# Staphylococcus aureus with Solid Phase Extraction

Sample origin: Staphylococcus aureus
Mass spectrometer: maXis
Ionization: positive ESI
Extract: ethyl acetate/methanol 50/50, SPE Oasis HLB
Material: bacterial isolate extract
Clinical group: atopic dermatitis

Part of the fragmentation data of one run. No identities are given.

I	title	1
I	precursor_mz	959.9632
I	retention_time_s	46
       mz    I(rel)
 107.0451         3
 169.0276         3
 211.9674         2
 360.1609         2
 400.0833         3
 436.3017         2
 599.9498         2
 706.7896         4
 787.2974         1
 825.9681         3
 847.8539         2
 900.5680         2
 902.3879         2
 922.0208         1
 955.5581         2
 957.9333         2
 958.0008         6
 959.9684       100

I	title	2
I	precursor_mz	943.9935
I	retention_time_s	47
       mz    I(rel)
 255.1198         5
 267.0916         6
 314.0569         3
 493.1638         5
 508.7090         3
 565.9556         6
 583.9140         4
 609.1705         4
 632.5594        13
 721.9452         6
 789.9762         4
 853.8475         3
 872.1218         5
 903.9336         3
 943.9942       100

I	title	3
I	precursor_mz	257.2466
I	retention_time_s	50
       mz    I(rel)
 196.9960        11
 257.2461       100

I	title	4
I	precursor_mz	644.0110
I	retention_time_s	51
       mz    I(rel)
 164.9217        20
 309.0877        16
 347.9411         8
 421.8810        20
 439.1538        13
 443.3628        13
 497.2280        12
 565.3834        18
 622.0667         5
 644.0075       100

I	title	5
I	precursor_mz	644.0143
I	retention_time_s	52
       mz    I(rel)
 344.8072        12
 546.7786         7
 550.9691        11
 581.9073         9
 599.0699         3
 615.9406        10
 621.9016        11
 644.0090       100

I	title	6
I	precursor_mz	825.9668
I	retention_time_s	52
       mz    I(rel)
 245.8984        44
 245.9145        65
 250.8945        45
 251.9282        42
 252.9243        66
 257.0968        45
 263.9033       100
 323.9388        62
 369.0188        64
 431.9410        50
 449.9284        53
 469.9049        45
 583.9284        81
 597.9680        50
 622.0248        94
 693.9362        73
 693.9849        45
 694.9440        47

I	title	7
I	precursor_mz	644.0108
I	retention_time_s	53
       mz    I(rel)
 249.9517         6
 332.9951         7
 338.0345        15
 357.2240         6
 360.0723         8
 496.0130        12
 599.1937        15
 638.5539         5
 644.0078       100

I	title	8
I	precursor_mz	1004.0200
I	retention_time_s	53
       mz    I(rel)
 474.9111         7
 552.9372         6
 593.8742        13
 769.9831         6
 881.9778        11
 921.9659        15
 943.0480         8
 943.8821         9
 943.9810       100
 944.0599        25
 944.6650         9
 944.9362        23
 945.0073        23

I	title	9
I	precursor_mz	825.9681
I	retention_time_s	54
       mz    I(rel)
 245.8967         7
 246.9203        10
 250.9012         9
 260.9446        14
 263.9027        10
 266.8865        17
 299.9194        12
 321.9347         9
 355.9070        13
 363.9434         8
 469.9261        14
 581.8950        11
 583.9218         8
 622.0450        23
 623.0401        10
 693.9493        17
 695.9404         7
 825.9639       100

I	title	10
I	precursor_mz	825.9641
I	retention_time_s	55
       mz    I(rel)
 205.1001         5
 245.8844         7
 246.9215         8
 307.9047         9
 337.8915         7
 340.8929         7
 357.9019         7
 393.9768         6
 469.9053        11
 471.9129         6
 576.6230         6
 581.9487         6
 602.9271         6
 622.0246        11
 657.9650         5
 693.9498        12
 695.9467        12
 825.9666       100

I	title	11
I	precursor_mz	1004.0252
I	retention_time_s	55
       mz    I(rel)
  84.0769         9
 240.0630         6
 343.2253         6
 449.8264         4
 480.4797        11
 651.2081         5
 943.8441         6
 943.9872       100
 944.9855        26
 945.9805         5

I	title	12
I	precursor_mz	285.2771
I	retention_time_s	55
       mz    I(rel)
  85.1019        50
  93.0648        86
  99.1167        84
 103.0712        91
 113.1336        26
 149.1137        46
 150.1287        74
 169.1608        57
 211.1298        64
 241.8896        43
 243.2171        53
 266.2516        74
 283.2676       100

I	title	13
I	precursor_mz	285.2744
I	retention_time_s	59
       mz    I(rel)
  85.1005        14
  93.0670        15
 101.0593        16
 103.0720        11
 139.1084        12
 153.1241         6
 210.0814        12
 224.1587         8
 241.8500         3
 243.9432         6
 249.2480        16
 250.2486         7
 263.0612        14
 267.2578        12
 277.2898        12
 285.2782       100

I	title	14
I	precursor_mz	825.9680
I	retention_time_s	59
       mz    I(rel)
 245.8968         9
 262.8915         7
 265.8953         5
 266.8802         9
 319.9328         5
 365.9974        10
 370.9631         8
 375.9071         6
 451.9338         6
 477.9526         7
 553.9177         7
 563.9276        12
 581.9593         6
 586.1769         6
 622.0248        13
 693.9526         6
 747.0082         6
 825.9597       100

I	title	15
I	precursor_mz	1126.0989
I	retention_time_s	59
       mz    I(rel)
 188.0676        56
 189.0454         9
 203.9799         5
 205.0954       100
 206.0746         8
 206.1024        43
 207.1014         7
 285.0999         6
 342.9264         6
 743.5419         8
 748.9509         6
 789.9853         5
 922.0197        24

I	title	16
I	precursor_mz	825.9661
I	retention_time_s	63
       mz    I(rel)
 205.0699         7
 245.8932        10
 250.9131         6
 263.9009         9
 266.8903         7
 307.8933         7
 320.9162         7
 332.9354         6
 337.8929         8
 357.9057         6
 436.7975         7
 446.2289         7
 533.9263         6
 622.0197        14
 634.2176         8
 657.9308         6
 790.9425         6
 825.9628       100

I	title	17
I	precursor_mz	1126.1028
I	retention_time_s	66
       mz    I(rel)
 188.0697        50
 189.0701        12
 205.0949       100
 206.1002        20
 209.0490         6
 238.9646         5
 250.9137         6
 677.9745         4
 921.9941        29
 923.0881         5

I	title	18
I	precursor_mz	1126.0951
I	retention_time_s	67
       mz    I(rel)
 118.0703         6
 188.0690        25
 189.0772         5
 203.0773         4
 205.0964       100
 206.0761         5
 206.0982        10
 229.9227         4
 250.1216         5
 677.9746         5
 678.9720         5
 789.9432         5
 790.0026         4
 921.9974        19
 923.0297         6
 932.8557         5

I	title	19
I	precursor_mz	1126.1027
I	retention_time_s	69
       mz    I(rel)
 159.0910         5
 188.0690        35
 189.0771         8
 205.0956       100
 206.1042         8
 922.0009        26
 923.0307         8

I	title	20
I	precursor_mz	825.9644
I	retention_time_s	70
       mz    I(rel)
 177.9799         8
 205.0923        16
 206.1064        11
 238.9388         8
 243.8932        15
 245.8891        14
 321.9205        16
 355.9160         7
 380.9303         8
 433.1426         7
 469.9113         7
 581.9379         9
 622.0311        21
 675.9634         6
 693.9404        16
 695.9734         7
 823.0310         6
 825.9633       100

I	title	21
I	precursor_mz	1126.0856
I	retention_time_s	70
       mz    I(rel)
 188.0346         5
 188.0673        40
 189.0692        13
 201.0646         4
 205.0950       100
 206.0977        13
 283.0996         5
 320.9074         6
 505.1228         7
 648.6273         5
 677.9366         6
 789.9882         7
 820.7681         6
 922.0036        43
 923.0056         7
 934.7003         4

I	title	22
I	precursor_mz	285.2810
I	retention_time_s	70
       mz    I(rel)
 111.0749        11
 115.0667         7
 153.1213        11
 196.9988         9
 197.1763         3
 261.2501         8
 265.2560         7
 285.2818       100

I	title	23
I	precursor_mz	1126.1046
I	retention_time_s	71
       mz    I(rel)
 155.0468         6
 188.0694        62
 189.0728        11
 205.0951       100
 206.0971        13
 209.0681         4
 566.9075         4
 921.9990        23
 922.0433        11
 923.0026         5

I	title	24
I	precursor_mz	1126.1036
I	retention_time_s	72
       mz    I(rel)
 188.0677        28
 205.0619         6
 205.0952       100
 206.0986        26
 922.0088        24
 922.9442         6
 923.0040         9
 923.0411         7

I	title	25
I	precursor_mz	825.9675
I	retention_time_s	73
       mz    I(rel)
 188.0686         7
 205.0953        17
 229.9277         6
 232.9234         6
 263.9064         8
 274.9526        10
 311.9388         6
 323.0067         7
 335.0865         7
 337.9016         6
 469.9177         6
 557.9975         6
 583.9023         9
 622.0245        41
 623.0076         6
 624.0327         7
 669.2380         7
 825.9671       100

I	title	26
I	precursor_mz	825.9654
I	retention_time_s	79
       mz    I(rel)
 152.9981         8
 188.0690        12
 189.0722         9
 205.0960        28
 245.8883         9
 266.8894         9
 275.0587         8
 337.8985        10
 339.8939        10
 393.9779         8
 581.9405        13
 583.9227        12
 622.0283        64
 624.0511         9
 655.9847         9
 666.1924         9
 693.9329         8
 825.9741       100

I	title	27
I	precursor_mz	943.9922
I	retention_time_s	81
       mz    I(rel)
 340.0818         4
 409.1918         3
 433.0037         6
 452.9265         2
 476.7660         3
 491.9486         3
 546.9689         7
 563.9838         4
 598.0751         6
 611.0447         5
 708.9678         3
 743.2006         4
 769.9857         4
 902.9999         3
 922.0250         6
 930.1125         4
 942.4782         3
 943.9911       100

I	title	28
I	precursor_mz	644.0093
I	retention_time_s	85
       mz    I(rel)
 249.0632        66
 403.0734        22
 557.8098       100

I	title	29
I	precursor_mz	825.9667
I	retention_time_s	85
       mz    I(rel)
 188.0757        11
 205.0948        37
 226.9199        11
 228.9110        13
 266.8790        18
 272.9247         7
 284.8911         9
 304.9273         9
 337.8937        14
 337.9315         8
 358.8735         8
 461.9940        10
 540.0078         7
 583.9344         8
 584.9315         7
 622.0269        64
 623.0281         8
 825.9639       100

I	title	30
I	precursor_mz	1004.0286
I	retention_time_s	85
       mz    I(rel)
 159.0972         5
 205.0954         6
 249.0617         6
 585.1024         4
 914.0655         5
 942.3237         5
 943.7921         5
 943.9899       100
 944.9756        10
 945.0179         6

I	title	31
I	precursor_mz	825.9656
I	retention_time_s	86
       mz    I(rel)
 164.9216         7
 188.0703        15
 189.0657         8
 205.0991        30
 206.0387        10
 245.9129         9
 266.8746         8
 274.9527        10
 284.9022         7
 290.9226         8
 337.8888        12
 469.9229        14
 494.0627         7
 561.8962         8
 621.9854        10
 622.0329        37
 693.9382        20
 825.9648       100

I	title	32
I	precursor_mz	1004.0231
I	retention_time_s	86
       mz    I(rel)
 336.3022         6
 392.7961         4
 519.0681        10
 574.1259         5
 587.0708         6
 603.5857         9
 632.9354         6
 644.0410        13
 675.8621         6
 691.6329         8
 717.9249         4
 774.3672         5
 789.9194        10
 789.9731        16
 943.9919       100
 944.9856        20
 945.0443        20

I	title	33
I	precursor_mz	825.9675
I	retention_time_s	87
       mz    I(rel)
 188.0728         7
 245.8972         7
 247.9040         9
 251.9549         8
 265.8987         6
 308.9005         8
 317.8904         7
 333.9093         6
 357.9139         6
 469.9208        12
 561.9651         6
 565.1081         6
 581.9349        15
 621.9713         7
 622.0295        23
 623.0888         7
 693.9420        10
 825.9616       100

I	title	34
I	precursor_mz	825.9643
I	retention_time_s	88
       mz    I(rel)
 232.9217         6
 235.9619         5
 247.9317         8
 248.9154         6
 254.9751         7
 263.8935         5
 268.8819         5
 325.2116         5
 335.9095         9
 455.9760         7
 472.9039         7
 520.8401         5
 530.1038         6
 530.8912         6
 581.9324        16
 622.0237        11
 693.9455        12
 825.9690       100

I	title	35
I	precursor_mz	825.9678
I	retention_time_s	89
       mz    I(rel)
 234.9561         7
 234.9732         7
 243.8938         6
 245.8884        15
 263.9070        14
 308.8940         9
 313.9344         6
 334.8832         7
 337.8953         8
 428.7402         6
 433.0531         7
 534.1850         7
 581.9280        12
 622.0356         6
 673.9643         8
 693.9353        12
 695.9537         7
 825.9723       100

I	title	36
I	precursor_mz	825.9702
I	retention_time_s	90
       mz    I(rel)
 175.9954         6
 245.8889         8
 245.9426         7
 246.9182         6
 272.9471         5
 336.8910         4
 337.9089         5
 357.8062         5
 357.9010         4
 449.9336         5
 469.9116         9
 561.8436         7
 581.9466         9
 657.9777         4
 675.9454         4
 677.9726         4
 693.9345        14
 825.9648       100

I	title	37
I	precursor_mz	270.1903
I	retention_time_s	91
       mz    I(rel)
 182.8959        16
 211.1446        32
 243.0631        12
 246.8961         9
 247.2277        10
 251.1934        21
 251.2416        15
 253.1534        19
 270.1887       100

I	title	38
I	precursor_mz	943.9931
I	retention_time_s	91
       mz    I(rel)
 117.8784         6
 247.1334         7
 283.1001         8
 350.9690         7
 365.0252         3
 369.7283         4
 395.4786        12
 424.4644         7
 506.5047         2
 512.1780         4
 565.9558        11
 576.9092         4
 620.0863        11
 677.9623         4
 678.0015         7
 705.4208         2
 943.9947       100

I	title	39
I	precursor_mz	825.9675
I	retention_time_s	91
       mz    I(rel)
 243.9034         5
 263.8916         8
 287.9012         6
 321.9243         5
 336.8788         5
 371.9820         5
 375.9066         4
 386.9466         5
 438.8575         6
 449.9223         5
 454.8763         5
 469.9145         7
 470.8888        10
 563.9102         7
 578.9935         5
 581.9050         5
 581.9420         8
 825.9658       100

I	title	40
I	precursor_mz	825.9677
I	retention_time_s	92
       mz    I(rel)
 191.9629         5
 245.8996         6
 247.8790         5
 247.9341         4
 269.9380         4
 270.9311         5
 274.9267         5
 306.8974         4
 339.8953         7
 447.9146         6
 469.9193         5
 472.9149         4
 543.9600         4
 581.9257         4
 583.9662         4
 591.1572         5
 693.9483         8
 825.9606       100

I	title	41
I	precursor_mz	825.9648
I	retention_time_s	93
       mz    I(rel)
 164.9247         5
 190.0229         6
 203.0455         4
 245.8915        16
 264.8940         6
 297.9078         7
 313.9264         4
 320.9183         5
 335.9011         5
 449.9064         4
 581.9371        11
 675.9791         5
 693.9396         8
 732.3741         4
 747.0335         5
 757.6671         6
 823.0549         4
 825.9711       100

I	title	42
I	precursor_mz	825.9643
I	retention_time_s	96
       mz    I(rel)
 177.9845         9
 245.8893         8
 254.9760        18
 263.9077        10
 311.9082         9
 315.9319        10
 357.9022        13
 371.0073         9
 469.9158        23
 470.9094         8
 485.9532         8
 581.9325        18
 583.9467        12
 693.9548        15
 695.9297         8
 726.9108         9
 823.0287         7
 825.9628       100

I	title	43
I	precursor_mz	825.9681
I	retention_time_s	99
       mz    I(rel)
 205.0929        13
 247.8872        24
 254.9245         8
 279.8628        11
 280.1097         9
 319.9265         9
 337.8912        20
 357.8826         8
 375.9135        11
 389.9330         9
 449.9091         9
 453.9605        10
 469.9301        16
 581.9205         9
 584.9067        13
 693.9512        22
 694.9697         9
 825.9617       100

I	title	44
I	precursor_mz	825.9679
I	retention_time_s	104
       mz    I(rel)
 177.9785        11
 236.9604         8
 245.8903         7
 256.9283         8
 268.8834         8
 299.9286         8
 318.9398         8
 337.9085        10
 337.9267         8
 469.9259         7
 562.3148         8
 581.9256        14
 602.9170         8
 644.0060        10
 693.9399        11
 695.9298        10
 823.0378         7
 825.9684       100

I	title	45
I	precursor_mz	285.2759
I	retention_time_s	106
       mz    I(rel)
  97.1017        78
 117.0919        56
 127.1043        64
 177.1463        44
 209.9486        35
 223.1290        63
 225.1081        69
 253.0976        17
 265.2423       100
 266.2385        43
 275.2533        41

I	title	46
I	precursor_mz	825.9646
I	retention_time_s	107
       mz    I(rel)
 245.8866        13
 248.8882         9
 259.9547         8
 263.8680         6
 264.8897         9
 265.9360         7
 266.8752         9
 299.9151         7
 315.9035         6
 357.9145        21
 469.9195        14
 545.0193         7
 561.9299         7
 678.2087         7
 693.6737         8
 693.9086         6
 823.0261         7
 825.9633       100

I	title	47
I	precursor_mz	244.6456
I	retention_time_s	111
       mz    I(rel)
  96.0057        26
 120.0752        23
 129.0720         7
 130.0647        36
 157.1362        27
 179.0717        16
 201.0060        29
 201.1058        17
 217.1337       100
 218.1322        14
 220.9219        15
 228.0718        17
 228.1283        17

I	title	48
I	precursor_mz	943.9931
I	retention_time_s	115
       mz    I(rel)
 262.9037        10
 284.0982         5
 285.1118        10
 315.0466        13
 361.2249        13
 395.4723        12
 427.0538         9
 452.9734        10
 461.0312         4
 480.2496         9
 565.9622         5
 621.2677         9
 658.9388         4
 669.6233         8
 821.4680         7
 901.9650         7
 903.0272        10
 944.0067       100

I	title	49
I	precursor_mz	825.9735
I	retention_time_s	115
       mz    I(rel)
 237.9671         8
 245.8919        13
 247.8878        17
 250.9028         8
 263.9161         8
 315.0495         8
 321.9179         9
 339.8925        11
 357.9044         7
 362.9027         7
 561.9219         9
 581.8730         8
 581.9370        16
 644.0079         7
 679.9714         8
 693.9520         8
 695.9296        11
 825.9644       100

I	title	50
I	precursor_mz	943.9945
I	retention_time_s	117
       mz    I(rel)
 164.9245        11
 188.9722        11
 283.0966        13
 382.0894         5
 426.1243        10
 562.9632         9
 621.9266         9
 643.7489         8
 675.1946         5
 679.0620        10
 688.1827         7
 819.3298         9
 846.0178        11
 876.3259         5
 921.9928         4
 925.1903         4
 943.9919       100

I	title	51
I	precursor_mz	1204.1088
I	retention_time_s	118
       mz    I(rel)
 282.9870         5
 283.1046       100
 284.1049        11
 426.9754         6
 902.0074         5
 944.0012        60
 944.9875        16

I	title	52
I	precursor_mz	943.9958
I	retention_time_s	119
       mz    I(rel)
 284.0911         7
 296.1052         9
 299.0772         9
 338.0017         8
 424.9758        16
 427.2761         9
 428.0274         6
 432.9362        12
 543.5628        10
 566.9276         8
 605.8722         7
 624.2094        17
 649.0039         5
 657.9756        11
 805.2301         6
 943.9908       100

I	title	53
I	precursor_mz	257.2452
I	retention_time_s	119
       mz    I(rel)
 166.9427        71
 167.0360        11
 195.1745        36
 197.0939        29
 197.1278       100
 234.1270        41
 238.2230        41

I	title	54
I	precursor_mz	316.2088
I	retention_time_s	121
       mz    I(rel)
 107.0660        13
 116.0657        25
 123.1135        26
 176.0836        13
 204.0886        13
 216.1213        24
 256.2572        14
 265.2418        16
 276.9535        14
 316.2118       100

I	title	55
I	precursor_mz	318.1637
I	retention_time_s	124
       mz    I(rel)
 129.0979        35
 148.0601        20
 153.1005        18
 159.0590        16
 173.1428        21
 181.0959        36
 200.0802        20
 203.1334        17
 217.1319        27
 227.1134        40
 227.1634        17
 244.1648       100
 246.0975        19
 253.1609        20
 255.1048        36
 257.2169        18
 300.1665        25
 316.2263        88

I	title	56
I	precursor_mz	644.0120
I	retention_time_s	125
       mz    I(rel)
 316.1417        11
 332.9428        11
 413.1901        12
 413.2632        10
 479.1853        11
 484.1729        17
 604.3110         7
 619.9813         4
 644.0046       100

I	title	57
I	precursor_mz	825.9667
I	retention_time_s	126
       mz    I(rel)
 245.8901        18
 247.8846         6
 251.9380         6
 317.9244         7
 318.1815         7
 320.9047         7
 321.9427         6
 357.9059         6
 358.9018         6
 434.2939         6
 449.9157        12
 469.9137        14
 550.2302         6
 581.9313         7
 612.1503         7
 693.9375        11
 822.0145         8
 825.9685       100

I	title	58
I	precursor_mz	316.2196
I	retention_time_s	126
       mz    I(rel)
 102.0546        11
 119.0865        11
 167.1176        11
 203.1367        42
 225.0327        12
 226.1537        13
 227.1015        10
 240.0968        10
 244.1275        12
 244.1676        10
 253.1035         9
 256.0901        14
 261.2002        10
 270.2190        12
 300.1662        24
 304.1696        16
 305.0535        10
 316.2229       100

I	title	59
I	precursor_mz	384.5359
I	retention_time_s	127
       mz    I(rel)
 101.0680        25
 102.0596        20
 110.0776        13
 175.0987        14
 181.0990        15
 183.1501        18
 199.1048        25
 217.1178       100
 218.1221        25
 235.1181        30
 249.0967        28
 252.1664        14
 266.1240        37
 296.1598        51
 314.1710        89
 315.1393        11
 315.1660        17
 363.1740        33

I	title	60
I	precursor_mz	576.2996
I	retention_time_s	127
       mz    I(rel)
 211.1437        11
 217.1171        95
 235.1170        48
 237.1180        11
 248.1088        12
 249.1002        22
 252.1458        18
 266.1218        35
 267.1216        15
 314.1706       100
 315.1575        17
 318.2070        12
 363.1789        16
 391.1672        12
 500.2325        15
 545.3242        14
 559.2446        11
 576.3029        23

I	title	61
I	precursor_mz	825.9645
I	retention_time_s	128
       mz    I(rel)
 227.9253        10
 245.8866        11
 247.8933        11
 264.8926        12
 280.8373        13
 295.9323        12
 314.1603        11
 449.9035        11
 469.8973        16
 470.9185        11
 502.2923        10
 540.1719        10
 564.1040        14
 581.9503        21
 582.9264        10
 695.9542        10
 741.2550        10
 825.9623       100

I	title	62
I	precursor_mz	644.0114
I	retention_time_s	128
       mz    I(rel)
 240.0962        14
 257.1071        16
 301.0870         7
 303.0557         8
 354.9908         9
 355.2252        18
 363.0402        19
 363.1029        12
 372.0486        13
 403.1577        14
 413.2527        16
 437.1903         9
 539.2258        16
 551.3372         8
 552.1936        12
 595.2770         9
 595.7809        13
 644.0056       100

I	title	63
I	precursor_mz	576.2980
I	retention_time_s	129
       mz    I(rel)
 155.0872        10
 173.0820         6
 195.0716         5
 195.1105         9
 205.1056         5
 211.1432         7
 217.1191        35
 235.1181        26
 266.1249        15
 314.1683       100
 315.1685         8
 315.6568         5
 363.1725        18
 472.2387         8
 474.1957         8
 500.2351         8
 573.3084         5
 576.2974        10

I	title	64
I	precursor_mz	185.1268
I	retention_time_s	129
       mz    I(rel)
 143.9322        15
 157.0916        12
 162.0093        19
 167.0763        10
 168.0946        16
 185.1244       100

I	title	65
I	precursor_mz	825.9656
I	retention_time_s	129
       mz    I(rel)
 183.9084         7
 234.9774         5
 245.8965        12
 252.8891         6
 259.1071         6
 274.0945         5
 388.2047         5
 406.7767         5
 469.2015         6
 470.9283        14
 485.1683         7
 581.8963         6
 581.9455        10
 583.9442         7
 693.9525         6
 713.9220         7
 734.1791         6
 825.9622       100

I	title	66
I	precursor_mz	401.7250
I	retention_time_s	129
       mz    I(rel)
 102.0558        15
 136.0586        26
 147.0713        18
 189.1236        15
 210.9227        18
 227.1059        21
 233.1229        14
 244.1080        24
 244.1315       100
 244.1732        16
 245.1284        12
 246.1387        15
 247.1485        17
 286.1492        11
 293.0273        12
 299.2033        42
 331.2109        15
 348.1578        15

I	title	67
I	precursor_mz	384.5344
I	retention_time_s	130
       mz    I(rel)
 101.0730        13
 110.0710        26
 155.0913        19
 183.1468        28
 199.1072        27
 207.1211        12
 211.1428        16
 217.1163       100
 218.1249        13
 235.1164        35
 249.0943        34
 252.1700        16
 259.1299        23
 266.1233        76
 296.1543        47
 314.1666        72
 315.1561        33
 363.1749        16

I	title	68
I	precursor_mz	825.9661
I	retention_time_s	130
       mz    I(rel)
 247.9296        21
 259.8789        13
 263.8946        21
 289.8947         9
 335.9085        25
 339.9149        12
 342.9248         9
 357.8987        13
 433.9350         9
 467.9068         9
 468.1704        11
 469.8983         9
 470.9137         9
 472.3778        14
 548.9944        10
 563.9281         8
 822.0165        13
 825.9651       100

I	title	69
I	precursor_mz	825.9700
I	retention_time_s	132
       mz    I(rel)
 236.9652        10
 249.9292         6
 281.9131         5
 310.0279         5
 319.2005         5
 322.9251         6
 328.9321         6
 337.9117         7
 357.9197         6
 400.1004         5
 412.1169         6
 431.9408         4
 467.9187         5
 478.2093         5
 581.9457         6
 693.9500         5
 711.9446         8
 825.9591       100

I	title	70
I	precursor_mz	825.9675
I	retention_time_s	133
       mz    I(rel)
 195.0976        13
 205.0827        11
 216.0901        12
 254.9584        13
 266.8789        11
 337.8964        27
 339.8987        11
 345.9492        12
 357.9074        19
 360.9050        12
 445.9240        12
 467.9319        11
 581.9380        19
 644.0013        10
 675.9514        14
 693.9246        22
 693.9581        15
 825.9670       100

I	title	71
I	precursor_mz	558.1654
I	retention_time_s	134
       mz    I(rel)
 169.1668        19
 177.9978        14
 187.1437        16
 195.0208        18
 214.0723        16
 226.0264        15
 229.9022        15
 244.1180        14
 245.1135        25
 256.1646        18
 269.0880        41
 366.0933        15
 375.0413        17
 411.0974        33
 432.9790        18
 522.1345        22
 540.1532        30
 558.1630       100

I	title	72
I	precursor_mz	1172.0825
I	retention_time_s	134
       mz    I(rel)
 251.0820        54
 252.0860        11
 435.9374         6
 441.1315         5
 510.2282         7
 555.7603         8
 625.3042         6
 675.2292         6
 707.4000         6
 717.8635         8
 936.4115         8
 943.8972         7
 943.9955       100
 944.9225         9
 944.9957        34
 945.5320         6
 946.0203         9
1117.5266         6

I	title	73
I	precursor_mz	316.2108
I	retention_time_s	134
       mz    I(rel)
 102.0927        36
 115.0374        13
 116.0632         8
 123.0960        11
 123.1190        12
 149.0741         6
 173.1236         8
 184.1230        10
 222.1281         8
 229.1586         9
 233.0233         7
 238.9489         8
 240.1298        22
 255.0614         9
 258.1575         8
 281.0587         9
 300.2692        12
 316.2123       100

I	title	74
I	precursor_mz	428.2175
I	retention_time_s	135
       mz    I(rel)
 101.0758        20
 104.0528        23
 110.0665        22
 208.1069        16
 217.1162       100
 235.1165        32
 266.1199        34
 269.1033        38
 270.1121        19
 292.1385        19
 294.1205        29
 314.1781        42
 315.1767        28
 318.1565        26
 363.1832        35
 364.1726        24
 391.1669        23
 397.1623        47
